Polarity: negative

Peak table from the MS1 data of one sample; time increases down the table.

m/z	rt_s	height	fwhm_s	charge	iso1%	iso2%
468.043	162	3.6e1	4	-	-	-
421.131	162	3.0e1	3	-	-	-
271.014	163	2.1e1	4	-	-	-
118.988	163	8.9e0	5	-	-	-
134.989	163	8.3e0	4	-	-	-
178.982	163	5.6e0	4	-	-	-
727.182	164	4.1e1	4	-	-	-
162.983	164	6.9e0	9	-	-	-
117.927	164	5.1e0	4	-	-	-
780.107	164	5.1e0	3	-	-	-
1049.281	165	1.0e1	6	-	-	-
173.864	165	9.1e0	3	-	-	-
565.059	165	9.1e0	4	-	-	-
115.919	165	6.1e0	3	-	-	-
170.832	165	5.1e0	5	-	-	-
153.058	165	5.1e0	3	-	-	-
508.103	166	3.4e1	3	-	-	-
160.032	166	8.4e0	3	-	-	-
195.962	166	1.2e1	3	-	-	-
613.156	166	4.1e0	4	-	-	-
306.085	167	7.1e0	5	-	-	-
146.936	168	9.1e0	9	-	-	-
315.010	170	1.2e1	3	-	-	-
536.014	171	1.8e1	3	-	-	-
833.283	171	5.1e0	5	-	-	-
549.013	172	4.1e1	3	-	-	-
186.853	172	1.0e1	4	-	-	-
372.036	173	5.1e1	5	1	20	-
353.096	173	4.7e1	3	-	-	-
520.052	173	1.7e1	4	-	-	-
388.033	173	1.3e1	4	-	-	-
284.884	173	8.1e0	3	-	-	-
103.923	174	7.1e0	3	-	-	-
162.898	174	6.1e0	5	-	-	-
173.871	174	1.1e1	4	-	-	-
174.870	175	5.1e0	5	-	-	-
137.009	175	5.0e1	24	-	-	-
565.038	176	6.1e0	6	-	-	-
432.097	176	5.0e1	3	-	-	-
121.030	176	5.1e0	8	-	-	-
